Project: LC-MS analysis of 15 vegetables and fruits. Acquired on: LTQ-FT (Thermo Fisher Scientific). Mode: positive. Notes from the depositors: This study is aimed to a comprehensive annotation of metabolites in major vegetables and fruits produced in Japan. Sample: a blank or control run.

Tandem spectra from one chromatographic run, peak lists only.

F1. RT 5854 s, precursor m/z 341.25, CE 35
	323.29[100]
	305.18[9]
	173.04[5]
	211.11[5]
	120.94[5]
	158.96[5]
	298.72[4]
	143.03[3]
	134.92[3]
	109.03[3]
	217.09[3]
	251.13[3]
	324.29[2]
	247.31[2]

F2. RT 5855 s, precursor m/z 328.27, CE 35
	310.22[100]
	282.32[8]
	250.28[8]
	309.61[7]
	292.18[4]
	214.03[4]
	129.89[4]
	228.17[3]
	128.91[3]
	213.10[2]
	249.30[2]
	200.03[2]
	96.92[2]
	300.27[2]

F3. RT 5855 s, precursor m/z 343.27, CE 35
	325.30[100]
	307.22[4]
	109.02[3]
	137.00[2]
	123.03[2]
	240.12[2]
	189.07[2]
	171.11[2]
	311.56[2]
	301.10[2]
	301.95[1]
	297.24[1]
	206.99[1]
	175.03[1]

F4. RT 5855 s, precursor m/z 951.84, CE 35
	935.91[100]
	697.66[49]
	935.27[36]
	933.82[30]
	933.17[11]
	655.53[9]
	465.23[7]
	937.89[6]
	951.98[6]
	701.25[6]
	863.04[6]
	449.23[5]
	877.32[5]
	882.73[4]

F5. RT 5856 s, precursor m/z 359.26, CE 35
	341.15[100]
	251.12[35]
	265.18[17]
	315.23[6]
	247.22[5]
	322.90[3]
	344.23[3]
	132.92[2]
	189.06[2]
	187.04[2]
	177.08[2]
	253.48[2]
	342.00[2]
	328.01[2]

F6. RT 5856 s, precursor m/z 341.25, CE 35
	323.29[100]
	247.21[7]
	305.28[7]
	142.89[7]
	159.07[6]
	134.96[5]
	283.18[5]
	120.79[4]
	168.95[4]
	160.92[3]
	173.02[3]
	294.80[2]
	149.20[2]
	325.16[2]

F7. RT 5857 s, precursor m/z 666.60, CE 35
	650.45[100]
	311.30[42]
	283.36[42]
	623.49[34]
	619.42[34]
	601.31[25]
	553.50[22]
	624.48[18]
	633.27[18]
	312.29[16]
	516.52[15]
	580.19[15]
	361.47[14]
	195.10[13]

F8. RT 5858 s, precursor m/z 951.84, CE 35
	935.64[100]
	697.43[20]
	933.68[15]
	430.96[8]
	701.50[5]
	904.98[4]
	681.37[3]
	781.81[3]
	682.88[3]
	347.23[3]
	936.28[3]
	699.47[3]
	475.35[3]
	601.94[3]

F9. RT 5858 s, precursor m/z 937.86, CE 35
	937.81[100]
	920.12[66]
	685.39[64]
	417.04[44]
	909.61[37]
	548.75[32]
	430.92[30]
	544.91[29]
	775.20[26]
	637.29[26]
	842.94[23]
	624.41[23]
	823.57[22]
	891.89[22]

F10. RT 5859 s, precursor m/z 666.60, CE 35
	650.48[100]
	601.06[75]
	619.49[45]
	649.43[34]
	651.42[33]
	587.14[32]
	312.27[29]
	299.03[27]
	637.28[26]
	623.20[24]
	343.13[24]
	233.03[23]
	633.13[21]
	561.26[20]

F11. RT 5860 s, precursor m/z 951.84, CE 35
	935.70[100]
	933.68[33]
	697.51[28]
	431.09[13]
	685.13[10]
	737.61[5]
	727.70[5]
	581.11[4]
	449.07[4]
	625.55[3]
	571.31[3]
	701.40[3]
	683.48[2]
	613.79[2]

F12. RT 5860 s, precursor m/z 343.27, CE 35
	325.22[100]
	307.18[6]
	136.92[2]
	175.02[2]
	247.13[2]
	249.14[2]
	301.99[2]
	123.06[2]
	146.91[2]
	269.19[1]
	301.14[1]
	154.94[1]
	240.39[1]
	170.82[1]

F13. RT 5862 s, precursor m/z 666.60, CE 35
	650.59[100]
	651.59[20]
	622.94[19]
	283.26[16]
	415.22[15]
	619.45[13]
	511.84[13]
	606.18[12]
	312.56[11]
	604.97[11]
	513.27[10]
	601.13[8]
	649.32[8]
	338.07[6]

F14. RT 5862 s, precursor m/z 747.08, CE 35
	729.30[100]
	713.32[43]
	728.59[36]
	645.05[29]
	700.57[27]
	265.10[24]
	711.17[23]
	455.11[21]
	547.41[20]
	573.92[19]
	252.87[18]
	710.39[18]
	714.77[17]
	355.47[16]

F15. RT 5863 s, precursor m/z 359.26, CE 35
	341.17[100]
	251.21[34]
	265.20[15]
	344.00[5]
	247.31[4]
	323.24[4]
	331.20[4]
	233.19[3]
	134.98[3]
	271.10[2]
	150.92[2]
	315.28[2]
	159.08[2]
	283.17[2]

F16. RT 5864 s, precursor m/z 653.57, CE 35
	636.55[100]
	383.36[20]
	384.25[17]
	369.28[9]
	201.05[9]
	635.47[9]
	401.22[8]
	605.49[8]
	243.28[6]
	265.45[6]
	218.88[6]
	404.22[6]
	425.95[5]
	406.99[5]

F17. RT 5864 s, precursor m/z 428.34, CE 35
	410.30[100]
	379.11[68]
	387.26[40]
	396.42[33]
	411.34[28]
	384.35[28]
	365.10[24]
	382.28[23]
	233.17[23]
	336.10[23]
	360.70[18]
	400.40[18]
	397.29[18]
	339.19[17]

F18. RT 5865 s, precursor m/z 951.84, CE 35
	936.69[100]
	934.98[38]
	935.83[20]
	431.13[17]
	697.56[15]
	698.60[15]
	933.83[10]
	613.30[5]
	701.69[5]
	893.63[4]
	434.28[4]
	446.70[4]
	306.06[4]
	917.70[4]

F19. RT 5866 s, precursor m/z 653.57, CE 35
	636.59[100]
	383.32[22]
	635.96[12]
	587.35[10]
	401.29[9]
	637.45[7]
	323.15[5]
	327.18[5]
	229.13[5]
	355.31[5]
	404.35[5]
	205.02[5]
	384.34[5]
	388.24[5]

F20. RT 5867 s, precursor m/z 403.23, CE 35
	328.84[100]
	152.76[26]
	385.29[22]
	360.96[14]
	268.65[10]
	272.89[9]
	384.66[9]
	375.14[5]
	134.95[5]
	367.35[4]
	151.09[4]
	171.01[4]
	123.00[4]
	212.91[4]

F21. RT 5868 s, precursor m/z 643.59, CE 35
	335.37[100]
	336.50[40]
	625.25[15]
	308.43[10]
	583.51[4]
	309.45[4]
	372.09[3]
	356.00[3]
	536.13[3]
	615.65[2]
	573.00[2]
	453.39[2]
	199.13[2]
	502.37[2]

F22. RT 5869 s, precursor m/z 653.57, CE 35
	636.61[100]
	383.22[22]
	636.01[11]
	402.28[10]
	333.36[9]
	403.33[8]
	384.36[7]
	626.61[7]
	401.17[7]
	389.31[6]
	368.89[6]
	218.93[5]
	214.99[5]
	390.13[5]

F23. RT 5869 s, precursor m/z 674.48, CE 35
	656.34[100]
	655.47[73]
	657.25[51]
	220.97[26]
	421.35[22]
	284.46[20]
	350.64[17]
	646.46[17]
	642.83[16]
	636.68[14]
	391.38[14]
	369.22[13]
	576.98[13]
	638.64[12]

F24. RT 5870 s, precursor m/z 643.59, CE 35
	335.42[100]
	336.36[74]
	625.60[21]
	371.95[13]
	308.24[12]
	643.62[9]
	371.15[9]
	379.42[8]
	337.46[8]
	249.30[7]
	597.18[6]
	334.38[6]
	612.31[6]
	626.70[5]

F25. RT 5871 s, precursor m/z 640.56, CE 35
	622.46[100]
	389.23[95]
	333.38[95]
	406.85[58]
	390.34[51]
	612.52[47]
	408.06[43]
	388.20[41]
	621.81[37]
	335.40[36]
	372.27[35]
	371.35[27]
	623.25[26]
	591.34[23]

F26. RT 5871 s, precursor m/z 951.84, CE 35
	936.77[100]
	935.77[21]
	698.59[17]
	934.67[16]
	697.45[12]
	431.05[6]
	683.70[6]
	432.29[6]
	908.51[5]
	701.34[4]
	918.32[4]
	702.95[4]
	728.57[3]
	690.06[3]

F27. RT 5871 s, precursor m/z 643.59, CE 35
	627.33[100]
	335.42[61]
	628.29[51]
	371.16[32]
	599.90[23]
	599.22[22]
	323.27[21]
	336.42[20]
	292.14[19]
	337.45[17]
	460.08[17]
	543.40[17]
	595.86[16]
	259.09[16]

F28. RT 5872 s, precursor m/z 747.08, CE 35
	728.62[100]
	729.46[64]
	692.66[25]
	547.06[22]
	523.22[21]
	491.40[19]
	700.93[17]
	710.76[14]
	747.09[12]
	455.27[12]
	608.38[11]
	227.19[11]
	625.08[11]
	687.72[11]

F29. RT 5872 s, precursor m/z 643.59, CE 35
	335.40[100]
	336.43[29]
	308.35[9]
	625.62[6]
	337.56[6]
	624.97[5]
	371.93[4]
	361.29[3]
	356.00[3]
	519.89[3]
	626.44[2]
	597.25[2]
	221.01[2]
	608.18[2]

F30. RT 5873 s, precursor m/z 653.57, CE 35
	635.46[100]
	383.18[16]
	401.00[10]
	403.35[6]
	439.31[5]
	369.27[5]
	355.29[5]
	215.03[5]
	636.58[4]
	371.27[4]
	385.26[3]
	387.27[3]
	323.26[3]
	389.20[3]

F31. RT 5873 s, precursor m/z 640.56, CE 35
	622.24[100]
	390.41[58]
	333.38[45]
	389.35[34]
	335.38[29]
	612.55[29]
	623.12[23]
	406.78[20]
	407.80[19]
	388.44[18]
	591.23[13]
	609.28[13]
	387.34[13]
	611.13[12]

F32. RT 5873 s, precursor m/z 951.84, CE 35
	936.72[100]
	698.61[23]
	935.59[15]
	430.99[14]
	697.48[12]
	934.69[9]
	701.37[8]
	432.08[7]
	661.36[4]
	951.88[4]
	822.69[4]
	490.36[4]
	447.21[4]
	795.17[3]

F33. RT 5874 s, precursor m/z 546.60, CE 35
	296.36[100]
	297.46[30]
	497.29[24]
	528.38[17]
	546.61[13]
	294.28[12]
	505.00[4]
	529.43[4]
	510.64[4]
	392.81[4]
	336.72[4]
	496.65[4]
	443.15[4]
	530.91[4]

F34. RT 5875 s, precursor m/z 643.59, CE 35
	336.35[100]
	335.36[59]
	337.48[51]
	626.68[42]
	627.40[30]
	459.27[29]
	613.17[27]
	307.90[15]
	595.17[13]
	598.16[13]
	468.65[13]
	353.22[11]
	252.15[10]
	371.54[10]

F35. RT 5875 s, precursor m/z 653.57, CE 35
	635.47[100]
	383.32[26]
	403.33[12]
	401.35[6]
	389.07[6]
	637.01[6]
	599.56[6]
	371.30[5]
	369.25[5]
	323.25[5]
	341.17[4]
	317.16[4]
	387.21[4]
	303.31[4]

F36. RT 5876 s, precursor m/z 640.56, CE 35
	622.42[100]
	333.34[86]
	389.33[77]
	390.31[62]
	335.37[41]
	407.78[36]
	406.68[36]
	388.39[24]
	612.49[23]
	594.50[20]
	370.14[16]
	621.43[15]
	609.33[15]
	369.27[14]

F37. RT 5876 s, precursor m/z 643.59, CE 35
	627.55[100]
	337.45[63]
	336.52[44]
	335.50[28]
	626.71[26]
	591.39[20]
	585.97[19]
	609.58[19]
	628.61[19]
	557.73[19]
	497.22[18]
	610.48[18]
	308.48[17]
	470.16[16]

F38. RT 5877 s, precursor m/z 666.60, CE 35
	649.52[100]
	312.29[28]
	311.32[27]
	630.89[14]
	439.19[11]
	621.27[11]
	417.42[10]
	638.54[9]
	606.87[9]
	449.54[9]
	593.79[8]
	466.34[8]
	424.50[7]
	650.27[7]

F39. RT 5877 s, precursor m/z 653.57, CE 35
	635.58[100]
	383.36[29]
	634.96[19]
	403.26[17]
	636.70[10]
	401.26[9]
	201.14[9]
	341.19[9]
	389.26[9]
	387.28[9]
	443.55[8]
	323.28[8]
	215.05[6]
	355.34[5]

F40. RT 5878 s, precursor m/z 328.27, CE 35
	310.17[100]
	282.25[6]
	250.18[6]
	292.15[5]
	228.16[5]
	214.13[4]
	128.94[3]
	328.07[3]
	213.12[3]
	143.04[3]
	144.02[2]
	268.34[2]
	110.89[2]
	97.90[2]

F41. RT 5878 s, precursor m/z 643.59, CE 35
	335.34[100]
	336.42[92]
	626.82[37]
	459.26[32]
	627.53[19]
	577.39[16]
	337.18[10]
	221.07[9]
	327.33[9]
	609.02[8]
	444.56[7]
	371.24[7]
	337.88[7]
	580.41[7]

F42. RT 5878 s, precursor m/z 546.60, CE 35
	296.32[100]
	528.43[22]
	297.36[18]
	497.08[16]
	546.68[12]
	529.47[11]
	515.21[4]
	416.22[3]
	294.56[3]
	484.39[2]
	460.87[2]
	187.20[2]
	472.25[2]
	218.98[2]

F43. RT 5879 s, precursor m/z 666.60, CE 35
	649.48[100]
	311.45[43]
	631.31[28]
	607.76[24]
	621.46[18]
	639.54[15]
	429.10[14]
	650.46[13]
	401.21[13]
	417.55[12]
	578.59[12]
	485.53[11]
	572.74[11]
	618.28[9]

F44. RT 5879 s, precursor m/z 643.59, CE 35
	335.45[100]
	336.48[100]
	626.44[37]
	337.46[35]
	595.43[26]
	627.26[24]
	459.21[24]
	625.72[15]
	608.96[12]
	308.54[9]
	352.20[8]
	310.46[8]
	422.99[7]
	584.71[6]

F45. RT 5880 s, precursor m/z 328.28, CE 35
	310.21[100]
	282.16[10]
	309.54[9]
	250.14[7]
	214.11[6]
	228.16[5]
	128.96[4]
	292.13[4]
	213.11[3]
	227.17[3]
	143.96[2]
	129.93[2]
	156.01[2]
	297.11[2]

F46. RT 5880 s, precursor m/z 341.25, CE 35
	323.24[100]
	247.14[8]
	305.18[5]
	143.02[5]
	169.10[4]
	135.07[4]
	210.93[4]
	108.90[4]
	299.33[4]
	172.99[3]
	161.01[3]
	187.07[3]
	149.02[3]
	123.06[3]

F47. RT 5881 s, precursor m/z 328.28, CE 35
	310.33[100]
	309.70[12]
	282.20[10]
	250.26[6]
	214.05[6]
	228.12[5]
	292.11[5]
	249.28[3]
	227.04[3]
	144.05[2]
	142.89[2]
	128.91[2]
	155.95[2]
	111.04[2]

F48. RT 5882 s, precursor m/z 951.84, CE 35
	935.80[100]
	933.84[28]
	697.54[28]
	846.35[8]
	698.72[7]
	935.01[7]
	683.34[4]
	670.57[4]
	433.10[4]
	530.89[3]
	699.72[3]
	888.10[3]
	849.31[3]
	446.92[3]

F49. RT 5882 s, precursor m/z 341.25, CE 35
	323.26[100]
	305.28[9]
	134.96[4]
	120.92[4]
	247.32[3]
	169.00[3]
	142.96[3]
	146.98[3]
	281.04[2]
	245.22[2]
	123.11[2]
	210.92[2]
	149.04[2]
	196.87[2]

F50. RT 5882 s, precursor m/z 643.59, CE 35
	627.28[100]
	337.40[66]
	335.38[55]
	336.40[47]
	252.91[18]
	628.41[16]
	357.15[16]
	305.26[15]
	288.13[15]
	251.96[14]
	568.40[13]
	255.17[13]
	497.42[13]
	265.16[12]

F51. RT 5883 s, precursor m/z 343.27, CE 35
	325.28[100]
	307.24[4]
	108.98[2]
	240.29[2]
	249.28[2]
	301.43[2]
	273.14[2]
	175.00[2]
	123.05[2]
	283.22[1]
	151.05[1]
	269.07[1]
	110.99[1]
	148.93[1]

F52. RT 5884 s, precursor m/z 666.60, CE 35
	650.63[100]
	605.31[51]
	601.10[39]
	311.32[39]
	343.24[32]
	633.51[29]
	619.68[26]
	587.83[25]
	659.58[22]
	651.33[22]
	540.62[21]
	539.30[21]
	623.41[20]
	618.91[20]

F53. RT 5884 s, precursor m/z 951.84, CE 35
	935.81[100]
	697.49[21]
	933.68[20]
	701.44[12]
	431.04[10]
	449.13[7]
	935.12[6]
	447.20[4]
	451.13[3]
	629.71[3]
	917.53[3]
	463.34[3]
	863.55[3]
	403.28[3]

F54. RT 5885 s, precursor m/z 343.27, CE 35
	325.22[100]
	307.23[4]
	111.00[3]
	184.90[2]
	254.98[2]
	273.16[2]
	109.08[2]
	195.07[1]
	311.25[1]
	297.08[1]
	137.05[1]
	213.10[1]
	147.02[1]
	247.08[1]

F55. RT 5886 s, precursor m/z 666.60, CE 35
	650.32[100]
	651.03[58]
	311.32[46]
	619.30[44]
	601.51[27]
	632.39[23]
	538.17[22]
	370.65[21]
	283.37[20]
	406.83[20]
	633.29[19]
	611.91[19]
	636.48[19]
	622.15[18]

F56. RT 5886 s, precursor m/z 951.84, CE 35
	935.74[100]
	697.62[27]
	933.59[15]
	951.71[11]
	683.30[8]
	431.20[6]
	842.80[5]
	859.54[4]
	447.05[3]
	729.40[3]
	433.10[3]
	286.97[2]
	347.03[2]
	909.91[2]

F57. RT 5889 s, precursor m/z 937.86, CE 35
	937.75[100]
	877.67[81]
	417.14[69]
	919.79[64]
	430.97[44]
	848.41[27]
	917.86[26]
	720.06[26]
	684.49[25]
	689.33[20]
	849.24[19]
	601.48[18]
	392.36[18]
	693.13[18]

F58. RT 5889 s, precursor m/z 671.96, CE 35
	653.50[100]
	654.48[29]
	622.07[19]
	604.27[17]
	499.19[15]
	614.63[14]
	455.15[13]
	265.20[13]
	335.65[12]
	327.26[11]
	625.37[10]
	639.76[9]
	239.33[8]
	635.94[8]

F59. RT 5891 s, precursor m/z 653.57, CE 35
	636.43[100]
	384.27[28]
	383.31[24]
	200.98[17]
	635.62[12]
	637.12[12]
	604.79[11]
	401.20[9]
	382.09[7]
	415.96[7]
	356.21[7]
	406.91[7]
	193.05[7]
	342.22[7]

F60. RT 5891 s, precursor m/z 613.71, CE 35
	307.37[100]
	595.49[66]
	305.30[24]
	567.48[18]
	596.51[17]
	333.38[11]
	597.39[11]
	578.23[11]
	308.23[10]
	455.04[8]
	282.14[7]
	543.26[7]
	486.49[6]
	582.15[6]
